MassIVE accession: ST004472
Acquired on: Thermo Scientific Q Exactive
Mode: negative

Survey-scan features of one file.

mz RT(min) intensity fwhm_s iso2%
304.858 14.47 1.6e6 8 -
603.972 14.47 1.3e6 27 -
222.917 14.47 1.3e6 9 -
591.991 14.47 1.2e6 26 -
386.790 14.47 1.1e6 5 -
774.975 14.51 2.0e6 26 -
960.964 14.51 1.7e6 26 -
644.974 14.51 1.5e6 35 -
673.995 14.51 1.5e6 44 -
837.999 14.51 1.2e6 38 -
797.000 14.51 1.2e6 39 -
849.980 14.51 1.1e6 15 -
685.975 14.54 1.8e6 25 -
755.997 14.54 1.6e6 39 -
767.978 14.54 1.5e6 17 -
726.977 14.54 1.4e6 21 -
141.017 14.58 1.1e9 67 -
305.198 14.58 1.8e6 16 -
223.129 14.58 1.5e6 16 -
127.996 14.58 1.4e6 49 -
387.276 14.58 1.2e6 16 -
291.007 14.58 1.1e6 62 -
575.996 14.58 1.1e6 42 -
242.079 14.60 6.1e6 9 -
428.067 14.60 6.0e6 11 -
510.070 14.60 4.1e6 11 -
406.085 14.60 3.7e6 11 -
168.043 14.60 2.9e6 9 -
324.083 14.60 2.3e6 11 -
346.064 14.60 1.8e6 9 -
592.073 14.62 3.8e6 11 -
674.076 14.62 2.4e6 11 -
756.079 14.62 1.6e6 9 -
838.082 14.62 1.1e6 9 -
657.999 14.65 1.2e6 41 -
140.963 14.67 1.5e7 12 -
305.188 14.67 1.8e6 13 -
223.123 14.67 1.6e6 15 -
387.262 14.67 1.3e6 15 -
985.006 14.73 2.5e6 35 -
223.020 14.76 2.2e8 62 -
142.020 14.76 4.9e7 67 -
307.027 14.76 5.5e6 59 -
304.856 14.78 2.4e6 10 -
386.787 14.78 1.7e6 8 -
116.972 14.80 1.9e6 20 -
471.033 14.83 5.6e6 45 -
727.018 14.83 3.0e6 31 -
305.193 14.83 2.9e6 10 -
225.024 14.83 2.8e6 62 -
387.271 14.83 2.2e6 16 -
304.847 14.83 1.4e6 8 -
904.007 14.83 1.2e6 38 -
386.774 14.83 1.1e6 8 -
738.998 14.85 5.9e6 44 -
591.024 14.85 1.5e6 45 -
224.023 14.92 1.5e7 62 -
140.963 14.92 1.4e7 11 -
222.913 14.92 2.3e6 11 -
386.781 14.92 2.3e6 11 -
932.024 14.92 1.7e6 21 -
756.540 14.92 1.7e6 25 -
468.703 14.92 1.2e6 11 -
850.523 14.92 1.1e6 32 -
305.023 14.94 3.2e8 59 -
387.026 14.94 2.7e8 57 2
551.031 14.94 1.1e8 38 4
633.034 14.94 7.4e7 35 4
715.037 14.94 5.3e7 34 5
143.021 14.94 9.4e6 67 -
686.017 14.94 3.2e6 32 -
387.276 14.94 1.3e6 7 -
615.994 14.94 1.3e6 39 -
809.522 14.94 1.2e6 29 -
740.002 14.94 1.2e6 43 -
604.013 14.94 1.0e6 11 -
686.518 14.94 1.0e6 28 -
469.028 14.96 1.6e8 45 -
797.040 14.96 2.5e7 34 6
809.020 14.96 2.7e6 16 -
768.019 14.96 2.7e6 32 -
645.015 14.96 2.0e6 30 -
879.544 14.96 2.0e6 21 -
920.545 14.96 1.5e6 22 -
373.010 14.96 1.1e6 58 -
879.042 14.99 1.4e7 32 7
961.045 14.99 6.6e6 30 -
838.042 14.99 3.3e6 27 -
756.039 14.99 3.3e6 28 -
305.198 14.99 2.2e6 10 -
850.022 14.99 2.2e6 27 -
891.023 14.99 1.9e6 22 -
223.129 14.99 1.7e6 10 -
797.541 14.99 1.7e6 25 -
961.547 14.99 1.4e6 21 -
822.004 14.99 1.2e6 36 -
920.044 15.01 3.2e6 20 -
674.036 15.01 1.5e6 15 -
727.519 15.01 1.4e6 28 -
973.026 15.01 1.1e6 26 -
821.001 15.03 5.3e6 40 -
656.995 15.03 6.7e6 46 -
903.004 15.03 4.2e6 37 -
697.997 15.03 1.6e6 34 -
141.069 15.05 1.3e7 2 -
553.010 15.05 9.7e5 43 -
223.125 15.05 2.0e6 5 -
141.071 15.06 1.1e7 2 -
574.993 15.07 6.2e6 61 -
127.001 15.07 2.3e6 13 -
238.994 15.07 1.1e6 12 -
509.020 15.07 4.4e6 62 -
222.912 15.07 1.8e6 2 -
223.123 15.07 1.2e6 2 -
305.188 15.08 1.3e6 2 -
304.857 15.09 1.2e6 4 -
222.916 15.09 1.1e6 5 -
141.071 15.11 8.9e6 7 -
140.961 15.14 2.2e6 4 -
328.984 15.16 2.1e6 12 -
119.017 15.16 2.0e7 7 4
179.038 15.16 1.6e7 8 4
140.964 15.16 5.7e6 2 -
99.006 15.17 6.0e6 58 -
221.030 15.17 3.8e6 5 -
143.991 15.17 3.7e6 11 -
246.981 15.17 2.2e6 17 -
120.016 15.17 1.1e6 6 -
126.905 15.17 1.0e6 3 -
154.062 15.17 4.3e6 10 -
156.990 15.17 4.2e6 63 -
94.980 15.18 1.4e6 7 -
263.097 15.22 2.7e6 5 -
130.087 15.22 1.1e6 3 -
130.087 15.28 1.1e6 4 -
140.964 15.29 3.4e6 3 -
146.965 15.30 7.6e6 9 -
126.905 15.37 4.5e6 26 -
141.070 15.37 3.5e6 7 -
116.928 15.38 3.0e6 10 -
140.964 15.47 2.3e6 4 -
141.071 15.49 2.1e6 4 -
141.070 15.54 1.8e6 6 -
105.989 15.61 1.3e6 67 -
140.963 15.65 1.5e6 4 -
281.107 15.66 1.1e6 36 -
140.964 15.71 1.3e6 4 -
140.963 15.76 1.3e6 6 -
141.070 15.77 1.2e6 6 -
140.963 15.85 1.0e6 5 -
133.014 16.18 7.4e6 87 -
505.987 16.19 1.2e6 58 4
201.025 16.25 1.0e6 142 -
75.008 16.29 1.6e6 168 1
78.959 16.32 1.2e7 112 -
194.946 16.34 2.7e6 45 -
216.928 16.35 1.2e6 101 -
96.969 16.35 3.8e7 112 -
176.936 16.36 1.1e6 43 -
131.082 16.76 4.5e6 43 -
155.001 17.24 5.3e6 171 -
145.098 17.30 1.6e7 31 -
130.087 17.31 1.2e6 159 -
94.980 17.41 2.8e6 163 -
134.894 17.52 1.5e6 1 -
174.947 17.87 1.4e6 113 -
191.019 17.91 3.8e7 33 -
111.009 17.94 3.0e6 34 -
